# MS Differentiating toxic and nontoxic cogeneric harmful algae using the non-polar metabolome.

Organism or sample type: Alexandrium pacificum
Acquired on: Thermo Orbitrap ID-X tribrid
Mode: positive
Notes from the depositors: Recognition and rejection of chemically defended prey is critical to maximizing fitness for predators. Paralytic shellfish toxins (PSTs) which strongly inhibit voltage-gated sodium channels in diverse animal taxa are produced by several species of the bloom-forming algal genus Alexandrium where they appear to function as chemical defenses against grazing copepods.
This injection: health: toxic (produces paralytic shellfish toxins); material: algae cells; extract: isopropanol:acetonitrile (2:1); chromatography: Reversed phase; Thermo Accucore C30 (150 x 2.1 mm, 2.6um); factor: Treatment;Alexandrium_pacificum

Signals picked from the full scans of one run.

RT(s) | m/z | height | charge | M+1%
160 | 637.468 | 6.1e5 | 2 | 52
160 | 1021.511 | 4.6e5 | 1 | 74
160 | 888.599 | 4.4e5 | - | -
160 | 974.564 | 4.4e5 | 1 | 52
160 | 673.444 | 4.3e5 | - | -
160 | 373.322 | 4.1e5 | - | -
160 | 661.465 | 4.0e5 | - | -
161 | 756.541 | 3.3e6 | 1 | 48
161 | 798.588 | 2.9e6 | 1 | 60
161 | 812.604 | 2.0e6 | 1 | 58
161 | 830.614 | 1.7e6 | 1 | 50
161 | 507.366 | 1.3e6 | 1 | 26
161 | 880.539 | 1.2e6 | 1 | 68
161 | 713.439 | 1.2e6 | 1 | 40
161 | 976.599 | 8.6e5 | 1 | 71
161 | 689.439 | 8.3e5 | 1 | 34
161 | 684.484 | 5.8e5 | - | -
161 | 766.583 | 5.7e5 | - | -
161 | 905.625 | 5.6e5 | - | -
161 | 875.584 | 4.3e5 | - | -
161 | 649.444 | 4.1e5 | - | -
161 | 640.515 | 3.8e5 | 1 | 30
161 | 788.567 | 3.7e5 | 1 | 51
161 | 869.648 | 1.3e6 | 1 | 62
161 | 840.620 | 1.2e6 | 1 | 51
161 | 593.442 | 9.4e5 | 1 | 33
161 | 708.484 | 8.5e5 | - | -
161 | 803.544 | 8.3e5 | 1 | 53
161 | 502.410 | 6.0e5 | 1 | 33
161 | 698.542 | 5.3e5 | - | -
162 | 828.599 | 9.9e5 | 1 | 59
162 | 659.450 | 7.0e5 | 1 | 33
162 | 654.494 | 5.7e5 | 1 | 40
162 | 655.489 | 5.0e5 | 1 | 49
162 | 661.487 | 4.4e5 | - | -
162 | 611.452 | 3.8e5 | - | -
163 | 478.389 | 2.9e6 | 1 | 32
163 | 698.557 | 2.5e6 | 1 | 50
163 | 712.572 | 1.9e6 | 1 | 55
163 | 492.405 | 1.6e6 | 1 | 34
163 | 458.420 | 1.3e6 | - | -
163 | 783.575 | 1.2e6 | 1 | 60
163 | 724.557 | 9.9e5 | 1 | 40
163 | 583.415 | 9.7e5 | 1 | 29
163 | 472.436 | 6.5e5 | - | -
163 | 763.606 | 5.5e5 | - | -
163 | 654.515 | 5.4e5 | - | -
163 | 832.572 | 6.9e5 | 1 | 58
163 | 730.583 | 5.3e5 | 1 | 42
163 | 736.515 | 4.2e5 | - | -
163 | 524.504 | 4.1e5 | - | -
164 | 423.383 | 5.9e5 | 1 | 30
164 | 666.368 | 3.4e6 | 1 | 40
164 | 730.525 | 2.0e6 | 1 | 46
164 | 792.518 | 1.0e6 | 1 | 60
164 | 660.484 | 8.6e5 | - | -
164 | 788.678 | 7.7e5 | - | -
164 | 259.190 | 6.0e5 | - | -
164 | 453.394 | 4.1e5 | 1 | 37
164 | 610.489 | 3.9e5 | - | -
165 | 746.595 | 3.2e6 | - | -
165 | 722.431 | 3.0e6 | 1 | 42
165 | 739.606 | 1.7e6 | 1 | 46
165 | 768.578 | 1.1e6 | - | -
165 | 376.342 | 8.8e5 | 1 | 22
165 | 692.488 | 4.8e5 | 1 | 52
165 | 1001.601 | 4.5e5 | 1 | 68
165 | 741.640 | 2.1e6 | - | -
165 | 764.606 | 1.9e6 | - | -
165 | 759.651 | 1.7e6 | - | -
165 | 402.338 | 1.6e6 | 1 | 15
165 | 359.316 | 1.2e6 | - | -
165 | 955.539 | 1.0e6 | 1 | 68
165 | 545.454 | 9.1e5 | 1 | 27
165 | 772.500 | 8.6e5 | 1 | 45
165 | 770.668 | 7.7e5 | 1 | 53
165 | 341.305 | 6.0e5 | - | -
165 | 709.487 | 4.9e5 | - | -
165 | 777.455 | 4.8e5 | - | -
165 | 637.552 | 4.5e5 | 1 | 27
165 | 694.466 | 4.3e5 | - | -
165 | 686.499 | 3.8e5 | - | -
166 | 710.499 | 3.5e6 | 1 | 49
166 | 715.455 | 2.4e6 | 1 | 47
166 | 680.531 | 8.0e5 | 1 | 34
166 | 540.499 | 7.7e5 | - | -
166 | 373.322 | 4.5e5 | - | -
166 | 696.484 | 4.3e5 | 1 | 49
166 | 789.682 | 4.0e5 | - | -
166 | 388.342 | 1.3e6 | - | -
166 | 1150.794 | 7.8e5 | 1 | 61
166 | 694.504 | 6.0e5 | 1 | 61
166 | 854.576 | 5.6e5 | 1 | 65
166 | 173.448 | 4.1e5 | - | -
166 | 899.584 | 3.9e5 | 1 | 62
166 | 701.439 | 3.8e5 | 1 | 41
167 | 814.583 | 3.2e6 | 1 | 49
167 | 812.531 | 1.9e6 | 1 | 48
167 | 800.604 | 6.7e5 | 1 | 50
167 | 1550.965 | 5.2e5 | 1 | 80
167 | 673.501 | 5.1e5 | 1 | 44
167 | 605.420 | 4.6e5 | - | -
167 | 1555.920 | 4.4e5 | 1 | 78
167 | 758.557 | 4.0e5 | 1 | 52
167 | 647.449 | 2.2e6 | 1 | 39
167 | 979.539 | 9.8e5 | 1 | 49
167 | 642.494 | 8.8e5 | 1 | 52
167 | 738.531 | 7.6e5 | 1 | 43
167 | 699.460 | 5.9e5 | 1 | 57
167 | 568.530 | 5.3e5 | 1 | 51
167 | 610.468 | 4.8e5 | 1 | 42
167 | 697.444 | 4.4e5 | - | -
167 | 667.455 | 3.8e5 | 1 | 53
168 | 670.525 | 1.1e6 | 1 | 39
168 | 728.567 | 5.5e5 | - | -
168 | 680.510 | 4.8e5 | 1 | 43
168 | 459.424 | 4.4e5 | - | -
168 | 615.423 | 4.0e5 | 1 | 46
169 | 834.588 | 2.8e6 | 1 | 51
169 | 417.377 | 1.3e6 | - | -
169 | 472.436 | 6.5e5 | 1 | 35
169 | 498.452 | 6.2e5 | 1 | 32
169 | 524.504 | 5.0e5 | - | -
169 | 554.514 | 6.5e5 | 1 | 45
169 | 479.392 | 6.5e5 | - | -
169 | 636.505 | 5.7e5 | 1 | 46
169 | 783.575 | 5.5e5 | - | -
170 | 904.693 | 4.0e5 | 1 | 65
170 | 367.336 | 9.3e5 | 1 | 36
171 | 884.667 | 6.2e5 | 1 | 58
171 | 774.516 | 7.9e5 | 1 | 48
171 | 764.546 | 7.8e5 | 1 | 61
171 | 741.470 | 6.2e5 | - | -
171 | 588.483 | 5.4e5 | 1 | 39
171 | 550.483 | 3.7e5 | - | -
172 | 623.536 | 1.5e6 | 1 | 44
172 | 818.557 | 1.3e6 | 1 | 58
172 | 1004.630 | 1.2e6 | 1 | 67
172 | 338.342 | 1.0e6 | 1 | 27
172 | 574.468 | 7.9e5 | - | -
172 | 700.536 | 5.4e5 | 1 | 43
172 | 463.378 | 5.3e5 | 1 | 35
172 | 848.625 | 3.9e5 | - | -
172 | 736.515 | 1.7e6 | 1 | 44
172 | 868.651 | 1.6e6 | 1 | 71
172 | 866.672 | 1.4e6 | 1 | 48
172 | 1745.080 | 1.4e6 | 1 | 125
172 | 1559.952 | 1.3e6 | 1 | 93
172 | 1935.164 | 1.1e6 | 1 | 108
172 | 1554.996 | 7.6e5 | 1 | 92
172 | 607.436 | 7.2e5 | 1 | 46
172 | 333.242 | 6.4e5 | - | -
172 | 909.679 | 5.9e5 | 1 | 48
172 | 1750.035 | 5.8e5 | 1 | 120
172 | 813.526 | 5.3e5 | 1 | 44
173 | 712.515 | 2.9e6 | 1 | 43
173 | 717.470 | 1.0e6 | - | -
173 | 744.541 | 8.9e5 | 1 | 53
173 | 742.476 | 7.5e5 | 1 | 47
173 | 340.357 | 6.6e5 | 1 | 26
173 | 720.520 | 5.3e5 | 1 | 46
173 | 841.578 | 4.6e5 | 1 | 49
173 | 816.641 | 4.2e5 | - | -
173 | 173.448 | 4.2e5 | - | -
173 | 642.437 | 4.0e5 | 1 | 50
174 | 756.541 | 1.9e6 | 1 | 40
174 | 784.573 | 1.2e6 | 1 | 58
174 | 740.546 | 8.8e5 | 1 | 51
174 | 761.497 | 6.0e5 | 1 | 47
174 | 530.442 | 5.2e5 | - | -
174 | 988.599 | 5.0e5 | 1 | 65
174 | 1002.596 | 4.0e5 | 1 | 51
174 | 840.640 | 1.1e6 | 1 | 57
174 | 826.619 | 9.3e5 | 1 | 56
174 | 772.615 | 4.4e5 | 1 | 34
174 | 696.520 | 4.4e5 | 1 | 54
175 | 592.478 | 5.3e5 | 1 | 37
175 | 718.474 | 4.7e5 | 1 | 28
175 | 640.515 | 6.1e5 | 1 | 42
175 | 617.439 | 5.5e5 | 1 | 39
175 | 768.473 | 4.9e5 | 1 | 37
175 | 726.426 | 3.8e5 | 1 | 29
176 | 612.483 | 6.5e5 | 1 | 36
176 | 772.572 | 5.1e5 | 1 | 63
176 | 820.572 | 2.5e6 | 1 | 58
176 | 952.599 | 2.4e6 | 1 | 68
176 | 957.555 | 7.4e5 | 1 | 61
177 | 932.602 | 6.4e5 | 1 | 58
177 | 684.541 | 4.9e5 | - | -
177 | 454.462 | 4.6e5 | 1 | 27
177 | 796.615 | 2.7e6 | 1 | 45
177 | 759.743 | 1.4e6 | 1 | 47
177 | 937.557 | 1.3e6 | 1 | 72
177 | 413.421 | 1.1e6 | 1 | 26
177 | 759.661 | 9.0e5 | 1 | 53
177 | 482.493 | 7.3e5 | 1 | 25
177 | 437.435 | 7.0e5 | 1 | 28
177 | 960.633 | 6.9e5 | 1 | 90
177 | 958.698 | 5.3e5 | 1 | 60
177 | 370.381 | 5.1e5 | 1 | 27
177 | 427.437 | 4.0e5 | 1 | 24
177 | 654.552 | 3.8e5 | 1 | 34
178 | 391.366 | 2.5e6 | 1 | 32
178 | 414.442 | 1.0e6 | 1 | 27
178 | 442.473 | 9.3e5 | 1 | 28
178 | 871.620 | 3.9e5 | 1 | 66
179 | 760.572 | 2.3e6 | 1 | 54
179 | 788.531 | 2.5e6 | 1 | 60
179 | 846.609 | 1.5e6 | 1 | 56
179 | 793.486 | 9.3e5 | 1 | 49
179 | 608.598 | 5.5e5 | 1 | 50
180 | 836.604 | 2.6e6 | 1 | 51
180 | 767.486 | 1.2e6 | 1 | 45
180 | 594.582 | 8.4e5 | 1 | 35
180 | 770.557 | 8.4e5 | 1 | 46
180 | 524.504 | 6.3e5 | 1 | 35
180 | 538.519 | 4.4e5 | - | -
180 | 574.468 | 2.6e6 | 1 | 38
180 | 762.531 | 2.1e6 | 1 | 50
180 | 552.535 | 6.0e5 | 1 | 52
180 | 512.467 | 5.1e5 | - | -
180 | 624.593 | 4.0e5 | 1 | 40
181 | 1002.615 | 2.9e6 | 1 | 56
181 | 706.719 | 1.2e6 | 1 | 50
181 | 840.562 | 1.2e6 | 1 | 71
181 | 790.562 | 8.2e5 | 1 | 48
181 | 771.588 | 6.7e5 | 1 | 40
181 | 746.536 | 6.4e5 | 1 | 42
181 | 696.578 | 4.2e5 | 1 | 45
181 | 594.546 | 3.8e5 | - | -
181 | 956.555 | 3.3e6 | 1 | 58
181 | 752.588 | 3.2e6 | 1 | 45
181 | 856.524 | 3.1e6 | 1 | 48
181 | 801.553 | 2.5e6 | 1 | 56
181 | 1007.570 | 6.5e5 | 1 | 54
181 | 829.584 | 5.8e5 | 1 | 38
182 | 736.572 | 5.9e5 | - | -
182 | 508.556 | 9.8e5 | 1 | 42
183 | 471.508 | 1.4e6 | - | -
183 | 610.525 | 4.5e5 | 1 | 48
184 | 802.583 | 8.1e5 | - | -
184 | 978.615 | 7.7e5 | 1 | 49
184 | 712.572 | 3.9e5 | 1 | 73
184 | 367.336 | 5.0e5 | - | -
184 | 621.472 | 4.4e5 | 1 | 48
185 | 742.583 | 7.7e5 | 1 | 36
185 | 758.557 | 6.2e5 | 1 | 58
185 | 639.483 | 4.8e5 | 1 | 43
185 | 683.521 | 4.7e5 | - | -
185 | 589.446 | 4.1e5 | 1 | 30
185 | 674.535 | 4.1e5 | - | -
186 | 788.531 | 1.1e6 | 1 | 58
186 | 682.525 | 1.0e6 | 1 | 44
186 | 687.481 | 9.1e5 | 1 | 47
186 | 752.604 | 8.2e5 | 1 | 53
186 | 766.619 | 5.2e5 | 1 | 52
186 | 441.297 | 5.1e5 | 1 | 31
186 | 538.519 | 4.6e5 | 1 | 30
186 | 868.570 | 4.6e5 | 1 | 47
186 | 803.586 | 4.3e5 | 1 | 23
186 | 793.486 | 4.2e5 | - | -
186 | 526.483 | 3.9e5 | - | -
186 | 724.534 | 2.3e6 | 1 | 44
186 | 338.342 | 1.6e6 | 1 | 22
186 | 667.455 | 1.3e6 | 1 | 49
186 | 662.499 | 1.0e6 | 1 | 46
186 | 675.676 | 9.9e5 | 1 | 41
186 | 784.513 | 8.5e5 | 1 | 32
186 | 419.316 | 5.9e5 | 1 | 37
186 | 713.518 | 5.0e5 | - | -
186 | 360.324 | 5.0e5 | - | -
186 | 646.504 | 4.4e5 | 1 | 64
186 | 649.444 | 4.4e5 | 1 | 31
186 | 647.428 | 3.9e5 | 1 | 44
187 | 651.460 | 6.6e5 | 1 | 46
187 | 751.491 | 6.5e5 | 1 | 60
187 | 887.489 | 4.1e5 | 1 | 57
188 | 670.468 | 2.9e6 | 1 | 42
188 | 842.578 | 2.1e6 | 1 | 57
188 | 740.546 | 2.0e6 | 1 | 44
188 | 698.499 | 2.0e6 | 1 | 50
188 | 1439.022 | 1.4e6 | 1 | 103
188 | 690.530 | 8.8e5 | 1 | 42
188 | 774.567 | 4.9e5 | - | -
188 | 622.423 | 4.2e5 | - | -
188 | 754.562 | 8.8e5 | 1 | 59
188 | 464.373 | 4.5e5 | - | -
189 | 610.447 | 1.1e6 | 1 | 42
189 | 760.513 | 4.4e5 | 1 | 45
190 | 686.557 | 2.6e6 | 1 | 41
190 | 838.546 | 1.2e6 | 1 | 55
190 | 730.583 | 1.0e6 | 1 | 50
190 | 610.577 | 5.2e5 | 1 | 42
190 | 566.499 | 4.7e5 | 1 | 31
190 | 587.410 | 4.0e5 | 1 | 44
190 | 616.515 | 1.3e6 | 1 | 32
190 | 722.557 | 9.6e5 | 1 | 56
190 | 383.400 | 8.6e5 | 1 | 20
190 | 832.593 | 7.2e5 | 1 | 37
190 | 810.540 | 4.1e5 | 1 | 58
190 | 649.458 | 4.0e5 | 1 | 46
190 | 598.447 | 3.8e5 | 1 | 41
191 | 787.464 | 1.1e6 | 1 | 41
191 | 582.546 | 7.2e5 | 1 | 43
191 | 906.538 | 5.6e5 | 1 | 51
191 | 809.446 | 5.0e5 | 1 | 34
191 | 843.502 | 4.7e5 | 1 | 55
191 | 888.635 | 1.8e6 | 1 | 63
191 | 797.556 | 7.1e5 | 1 | 49
191 | 605.420 | 6.2e5 | 1 | 32
191 | 638.499 | 4.4e5 | 1 | 54
192 | 664.536 | 1.8e6 | 1 | 44
192 | 841.578 | 6.2e5 | - | -
192 | 652.624 | 4.2e5 | - | -
192 | 643.455 | 3.8e5 | 1 | 44
192 | 795.502 | 3.1e6 | 1 | 43
192 | 596.561 | 3.9e5 | - | -
193 | 670.504 | 7.7e5 | 1 | 33
193 | 818.578 | 6.9e5 | 1 | 44
193 | 814.583 | 4.7e5 | 1 | 50
193 | 622.504 | 4.3e5 | 1 | 27
193 | 812.604 | 6.2e5 | - | -
194 | 728.567 | 1.2e6 | 1 | 44
194 | 1021.592 | 8.1e5 | 1 | 52
194 | 642.473 | 4.2e5 | 1 | 44
195 | 1744.200 | 5.9e5 | 1 | 81
195 | 856.558 | 5.4e5 | 1 | 46
195 | 962.573 | 5.2e5 | 1 | 83
195 | 784.557 | 4.1e5 | - | -
196 | 788.604 | 1.4e6 | 1 | 65
196 | 578.499 | 5.3e5 | 1 | 21
196 | 838.619 | 4.2e5 | 1 | 45
196 | 437.363 | 3.7e5 | - | -
197 | 674.520 | 1.9e6 | 1 | 40
197 | 810.528 | 9.0e5 | 1 | 45
197 | 830.614 | 6.9e5 | 1 | 74
197 | 1525.038 | 5.4e5 | 1 | 78
197 | 297.279 | 4.7e5 | - | -
197 | 729.599 | 4.3e5 | 1 | 40
197 | 858.540 | 4.1e5 | 1 | 41
197 | 465.514 | 2.2e6 | 1 | 33
197 | 653.441 | 1.2e6 | 1 | 38
197 | 868.672 | 7.6e5 | 1 | 65
197 | 173.448 | 5.1e5 | - | -
198 | 1425.006 | 3.0e6 | 1 | 86
198 | 612.462 | 1.2e6 | 1 | 45
198 | 1544.137 | 6.2e5 | 1 | 107
198 | 884.672 | 6.0e5 | 1 | 85
198 | 746.557 | 4.8e5 | 1 | 58
198 | 710.497 | 4.2e5 | 1 | 26
198 | 754.562 | 2.9e6 | 1 | 38
198 | 620.510 | 1.4e6 | 1 | 50
198 | 845.517 | 1.1e6 | 1 | 74
198 | 1400.982 | 9.1e5 | 1 | 75
198 | 589.425 | 8.0e5 | 1 | 35
198 | 862.542 | 6.0e5 | 1 | 50
198 | 716.546 | 5.7e5 | 1 | 61
198 | 1268.948 | 4.7e5 | 1 | 118
198 | 808.524 | 4.2e5 | 1 | 51
198 | 333.242 | 3.8e5 | 1 | 33
198 | 522.473 | 3.7e5 | 1 | 37
199 | 607.436 | 1.3e6 | 1 | 44
199 | 726.531 | 7.9e5 | 1 | 46
199 | 447.347 | 5.9e5 | - | -
200 | 716.567 | 1.5e6 | 1 | 51
200 | 1235.846 | 6.2e5 | 1 | 108
200 | 645.392 | 5.3e5 | - | -
200 | 596.561 | 4.5e5 | 1 | 33
200 | 600.462 | 4.1e5 | - | -
200 | 636.520 | 4.0e5 | - | -
200 | 804.598 | 4.0e5 | 1 | 52
201 | 436.342 | 1.1e6 | 1 | 35
201 | 366.373 | 6.1e5 | 1 | 37
201 | 762.531 | 5.3e5 | - | -
201 | 534.452 | 5.1e5 | 1 | 36
201 | 651.473 | 3.8e5 | 1 | 42
201 | 736.513 | 1.4e6 | 1 | 44
201 | 668.546 | 9.6e5 | 1 | 45
201 | 645.470 | 9.4e5 | 1 | 42
201 | 492.405 | 8.9e5 | 1 | 40
201 | 816.562 | 6.2e5 | 1 | 49
202 | 640.515 | 1.3e6 | 1 | 45
202 | 903.667 | 2.3e6 | 1 | 60
202 | 754.619 | 7.9e5 | 1 | 61
202 | 712.572 | 7.1e5 | 1 | 46
203 | 590.445 | 1.6e6 | 1 | 45
203 | 824.646 | 1.2e6 | 1 | 53
203 | 768.635 | 6.3e5 | 1 | 45
203 | 684.541 | 4.6e5 | - | -
204 | 806.541 | 2.4e6 | 1 | 46
204 | 874.619 | 1.7e6 | 1 | 50
204 | 787.693 | 1.1e6 | 1 | 64
204 | 534.473 | 5.3e5 | 1 | 38
204 | 1212.213 | 2.8e6 | 1 | 82
204 | 470.504 | 2.7e6 | 1 | 30
204 | 880.928 | 2.4e6 | 1 | 59
204 | 865.579 | 1.8e6 | - | -
204 | 512.551 | 1.1e6 | 1 | 42
204 | 894.944 | 7.1e5 | 1 | 49
204 | 574.447 | 4.1e5 | 1 | 32
